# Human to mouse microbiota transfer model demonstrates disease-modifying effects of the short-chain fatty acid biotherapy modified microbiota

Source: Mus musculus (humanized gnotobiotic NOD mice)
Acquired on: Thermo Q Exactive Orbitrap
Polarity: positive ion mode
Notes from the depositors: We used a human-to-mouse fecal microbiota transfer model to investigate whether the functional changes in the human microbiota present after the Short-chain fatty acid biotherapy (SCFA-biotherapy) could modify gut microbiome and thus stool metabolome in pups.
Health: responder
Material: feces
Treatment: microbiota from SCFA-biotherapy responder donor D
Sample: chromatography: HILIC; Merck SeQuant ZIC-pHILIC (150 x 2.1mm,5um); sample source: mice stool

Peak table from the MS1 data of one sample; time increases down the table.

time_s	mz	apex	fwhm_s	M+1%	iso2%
993	377.1562	1.8e6	15	-	-
994	185.0564	1.3e6	16	-	-
995	366.1878	1.3e6	26	-	-
995	335.1013	1.1e6	14	-	-
995	204.1348	1.1e6	15	-	-
996	205.1135	1.4e6	11	-	-
997	407.1694	1.2e6	12	-	-
997	253.1189	1.1e6	17	-	-
998	276.1557	2.3e6	15	-	-
999	349.1249	1.2e6	21	25	-
1000	329.1569	4.1e6	27	16	-
1000	413.2293	1.2e6	17	-	-
1001	344.1822	1.6e6	28	24	-
1001	178.8739	2.5e6	40	-	-
1001	208.1186	1.2e6	32	-	-
1001	471.2195	1.2e6	19	-	-
1001	367.2067	1.2e6	29	-	-
1002	393.2140	3.2e6	17	21	-
1003	160.9018	4.3e6	60	-	-
1005	96.9279	1.4e6	52	-	-
1007	304.1619	3.1e6	17	-	-
1008	257.0903	4.9e6	15	-	-
1008	310.1766	2.7e6	15	22	-
1008	132.1022	2.4e6	26	-	-
1008	350.1462	1.9e6	41	-	-
1011	202.1318	1.7e6	17	-	-
1011	205.1192	1.3e6	21	-	-
1012	247.1047	1.5e6	15	-	-
1012	385.1857	1.3e6	14	-	-
1012	160.1336	1.2e6	19	-	-
1012	146.1655	1.1e6	95	-	-
1013	347.2293	3.9e6	16	19	-
1013	543.1333	1.7e6	43	24	-
1013	232.1410	4.5e6	19	-	-
1013	285.0965	1.3e6	14	-	-
1015	320.1093	3.0e6	16	-	-
1015	491.3004	2.3e6	89	-	-
1015	717.4681	1.6e6	81	-	-
1015	180.1235	1.4e6	21	-	-
1016	584.1594	2.0e6	30	-	-
1017	246.1274	1.8e6	24	-	-
1018	308.1277	2.4e6	15	32	-
1018	198.1606	1.4e6	20	-	-
1019	437.2402	3.4e6	16	22	-
1019	522.2036	2.7e6	41	-	-
1019	389.1918	1.1e6	16	-	-
1020	273.1576	1.3e6	23	-	-
1021	346.0840	1.9e6	16	-	-
1021	277.1035	1.6e6	14	-	-
1022	287.1010	2.1e6	25	-	-
1022	277.1913	1.7e6	30	-	-
1022	495.2308	1.2e6	20	-	-
1022	204.1347	1.1e6	15	-	-
1023	395.0736	4.9e6	14	-	-
1023	233.1507	1.7e6	15	-	-
1023	275.1605	1.4e6	14	-	-
1023	319.1927	1.1e6	13	-	-
1023	190.1191	2.8e6	14	-	-
1023	262.1515	1.3e6	15	-	-
1024	377.1310	1.8e6	24	-	-
1024	319.1225	1.6e6	15	-	-
1024	343.1867	1.2e6	21	-	-
1024	235.1292	1.1e6	14	-	-
1024	363.1517	1.1e6	19	-	-
1024	323.1568	1.1e6	13	-	-
1025	279.1556	2.6e6	25	-	-
1025	684.2556	1.5e6	38	-	-
1025	302.1715	1.2e6	26	-	-
1025	362.1683	1.2e6	23	-	-
1026	341.1439	5.0e6	15	16	-
1026	452.2248	4.1e6	19	-	-
1026	301.0436	2.9e6	15	14	-
1026	449.2399	1.9e6	26	32	-
1026	386.1777	1.7e6	13	-	-
1026	218.1253	1.6e6	14	-	-
1026	345.1647	1.1e6	13	-	-
1027	637.3165	2.9e6	10	38	-
1027	279.6871	2.9e6	26	35	-
1027	265.1300	2.8e6	22	-	-
1027	327.1475	2.0e6	18	-	-
1028	347.1676	4.3e6	13	15	-
1028	272.6587	2.1e6	36	-	-
1028	379.1001	1.8e6	15	-	-
1028	319.2006	1.7e6	16	-	-
1028	544.3104	1.7e6	38	-	-
1031	391.1472	1.8e6	14	-	-
1031	335.1568	1.5e6	16	-	-
1032	293.1712	3.1e6	16	13	-
1032	255.1707	2.8e6	52	-	-
1034	387.1624	1.7e6	20	-	-
1036	327.1227	2.6e6	15	-	-
1037	146.1543	3.3e6	27	14	-
1037	277.1762	2.3e6	39	-	-
1037	209.1395	2.1e6	15	-	-
1040	344.1568	1.6e6	18	-	-
1041	365.1675	1.6e6	24	-	-
1041	191.1033	1.2e6	23	-	-
1041	262.0926	1.1e6	17	-	-
1043	242.1869	2.5e6	84	-	-
1043	347.1228	1.3e6	19	-	-
